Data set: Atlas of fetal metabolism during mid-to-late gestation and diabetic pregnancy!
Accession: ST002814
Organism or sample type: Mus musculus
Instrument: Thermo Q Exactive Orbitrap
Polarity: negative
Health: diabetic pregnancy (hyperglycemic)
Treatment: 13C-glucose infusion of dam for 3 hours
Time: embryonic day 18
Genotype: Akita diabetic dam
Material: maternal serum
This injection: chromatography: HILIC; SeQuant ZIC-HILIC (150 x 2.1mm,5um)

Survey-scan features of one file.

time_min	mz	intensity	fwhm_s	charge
6.01	218.021	3.6e4	25	-
6.01	313.001	3.6e4	63	-
6.01	869.808	3.3e4	41	-
6.01	182.945	3.2e4	32	-
6.01	180.049	3.2e4	16	-
6.01	157.024	3.1e4	31	-
6.01	218.029	3.1e4	44	-
6.01	114.023	2.9e4	16	-
6.01	145.060	2.8e4	31	-
6.01	154.069	2.7e4	16	-
6.01	160.006	2.7e4	50	-
6.01	178.016	2.6e4	25	-
6.01	358.990	2.5e4	19	-
6.01	180.072	2.4e4	13	-
6.01	127.997	2.0e4	22	-
6.01	200.022	1.9e4	13	-
6.01	94.976	1.7e4	44	-
6.06	151.059	4.9e5	25	1
6.06	383.121	3.9e5	19	1
6.06	391.153	3.5e5	22	1
6.06	202.047	3.2e5	28	1
6.06	312.119	2.0e5	19	1
6.06	334.100	1.4e5	19	-
6.06	354.030	1.3e5	22	-
6.06	305.010	1.0e5	25	-
6.06	182.956	8.3e4	69	-
6.06	140.070	7.7e4	60	-
6.06	212.022	7.6e4	25	-
6.06	114.018	7.1e4	32	-
6.06	399.094	6.0e4	19	-
6.06	305.061	5.3e4	25	-
6.06	405.102	5.0e4	22	-
6.06	594.207	4.4e4	16	-
6.06	361.139	4.3e4	13	-
6.06	966.344	4.1e4	51	3
6.06	333.011	4.1e4	16	-
6.06	869.908	3.7e4	38	-
6.06	372.092	3.5e4	16	-
6.06	163.038	3.4e4	22	-
6.06	184.953	2.8e4	54	-
6.06	308.077	2.6e4	31	-
6.06	217.118	2.5e4	13	-
6.06	289.061	2.5e4	41	-
6.06	255.034	2.5e4	22	-
6.06	139.005	2.4e4	28	-
6.06	142.997	2.4e4	25	-
6.06	341.145	2.4e4	13	-
6.06	235.952	2.2e4	22	-
6.06	154.013	2.1e4	28	-
6.06	181.062	2.0e4	16	-
6.06	545.188	2.0e4	16	-
6.06	247.081	2.0e4	19	-
6.06	243.086	1.9e4	38	-
6.06	406.900	1.8e4	16	-
6.06	156.076	1.8e4	13	-
6.12	300.038	2.4e5	44	1
6.12	277.085	1.5e5	22	1
6.12	263.099	1.2e5	22	-
6.12	252.108	1.2e5	19	-
6.12	324.071	7.9e4	25	1
6.12	215.091	7.5e4	41	-
6.12	966.566	6.5e4	54	-
6.12	966.454	5.9e4	44	3
6.12	180.090	5.2e4	22	-
6.12	180.038	4.4e4	19	-
6.12	211.060	3.6e4	19	-
6.12	869.708	3.3e4	47	-
6.12	180.073	3.1e4	13	-
6.12	144.065	2.9e4	38	-
6.12	542.245	2.9e4	13	-
6.12	544.225	2.8e4	13	-
6.12	356.082	2.8e4	19	-
6.12	209.065	2.7e4	28	-
6.12	162.039	2.6e4	38	-
6.12	870.010	2.5e4	35	-
6.12	217.081	2.2e4	29	-
6.12	369.176	2.2e4	16	-
6.12	233.065	2.1e4	16	-
6.12	323.071	2.1e4	16	-
6.12	174.076	1.9e4	35	-
6.12	94.982	1.7e4	44	-
6.16	229.047	2.3e5	22	-
6.16	170.995	2.0e5	68	-
6.16	341.170	1.8e5	22	1
6.16	295.083	1.3e5	19	1
6.16	220.081	1.3e5	28	-
6.16	339.191	1.1e5	19	-
6.16	182.987	8.8e4	41	-
6.16	362.076	7.7e4	19	-
6.16	141.065	6.6e4	25	-
6.16	159.076	6.1e4	22	-
6.16	316.979	5.6e4	35	-
6.16	135.071	5.2e4	19	-
6.16	216.086	4.7e4	28	-
6.16	292.150	4.6e4	16	-
6.16	520.264	4.3e4	16	-
6.16	246.097	3.9e4	25	-
6.16	180.129	3.8e4	19	-
6.16	180.534	3.7e4	13	-
6.16	522.243	3.4e4	13	-
6.16	360.141	3.3e4	13	-
6.16	294.087	3.2e4	16	-
6.16	201.086	1.9e4	44	-
6.22	132.029	3.1e5	38	1
6.22	283.067	1.4e5	26	-
6.22	120.065	1.1e5	22	-
6.22	334.990	6.9e4	35	-
6.22	135.023	4.8e4	38	-
6.22	966.899	4.7e4	38	-
6.22	311.003	4.3e4	57	-
6.22	230.102	4.0e4	16	-
6.22	346.160	3.6e4	19	-
6.22	204.029	3.6e4	38	-
6.22	363.152	3.5e4	19	-
6.22	361.173	3.4e4	13	-
6.22	264.089	3.0e4	13	-
6.22	176.055	2.6e4	22	-
6.22	238.006	2.3e4	22	-
6.22	88.002	2.2e4	35	-
6.22	290.087	2.0e4	16	-
6.22	135.035	1.8e4	16	-
6.22	169.049	1.7e4	25	-
6.27	101.023	5.6e5	25	1
6.27	139.042	3.0e5	22	-
6.27	220.118	2.6e5	25	1
6.27	138.038	2.6e5	29	-
6.27	164.037	1.9e5	19	-
6.27	158.117	1.8e5	25	-
6.27	99.044	1.2e5	25	-
6.27	205.070	8.2e4	29	-
6.27	183.030	5.8e4	38	-
6.27	137.985	3.3e4	29	-
6.27	160.096	2.6e4	19	-
6.27	356.118	2.3e4	19	-
6.27	244.118	2.0e4	35	-
6.27	333.994	1.8e4	19	-
6.33	172.956	1.3e5	54	-
6.33	327.055	1.0e5	25	1
6.33	201.123	8.0e4	19	-
6.33	193.070	7.2e4	29	-
6.33	135.010	6.9e4	22	-
6.33	184.966	5.1e4	47	-
6.33	141.015	5.0e4	19	-
6.33	358.197	4.7e4	13	-
6.33	308.994	4.7e4	25	-
6.33	189.087	4.5e4	25	-
6.33	367.064	3.9e4	26	-
6.33	342.118	3.6e4	19	-
6.33	966.233	3.5e4	47	-
6.33	372.113	3.3e4	13	-
6.33	185.005	3.2e4	16	-
6.33	83.012	2.5e4	75	-
6.33	327.158	2.3e4	16	-
6.33	258.108	2.2e4	13	-
6.33	156.065	2.2e4	51	-
6.33	203.102	1.9e4	16	-
6.33	135.049	1.7e4	13	-
6.38	245.113	1.1e5	23	-
6.38	175.060	7.9e4	26	-
6.38	195.073	5.5e4	16	-
6.38	243.122	5.1e4	19	-
6.38	341.120	4.9e4	13	-
6.38	315.092	2.7e4	13	-
6.38	154.946	2.2e4	47	-
6.38	269.247	1.4e4	19	-
6.43	303.057	4.9e5	26	1
6.43	163.023	4.6e5	37	1
6.43	287.051	3.3e5	26	1
6.43	146.044	1.1e5	22	-
6.43	359.097	5.3e4	19	-
6.43	184.967	5.1e4	16	-
6.43	262.122	4.6e4	19	-
6.43	967.123	2.3e4	22	-
6.43	340.984	2.2e4	13	-
6.43	298.912	1.9e4	13	-
6.43	370.075	1.8e4	13	-
6.49	189.002	3.3e5	16	-
6.49	173.080	1.4e5	19	-
6.49	361.062	1.4e5	19	-
6.49	103.002	1.0e5	40	-
6.49	227.102	9.4e4	93	-
6.49	251.002	7.7e4	16	-
6.49	345.067	5.3e4	19	-
6.49	191.055	4.9e4	22	-
6.49	123.900	3.4e4	35	-
6.49	182.974	3.1e4	72	-
6.49	317.072	2.8e4	13	-
6.49	341.036	2.5e4	16	-
6.49	133.013	1.7e4	19	-
6.54	357.030	4.7e5	16	1
6.54	359.046	4.0e5	25	1
6.54	333.067	3.9e5	19	1
6.54	197.020	3.5e5	19	-
6.54	102.054	3.4e5	22	-
6.54	331.052	1.6e5	19	-
6.54	377.057	1.5e5	22	-
6.54	378.107	1.3e5	22	-
6.54	347.083	9.8e4	28	-
6.54	248.059	9.2e4	22	-
6.54	182.897	8.6e4	54	-
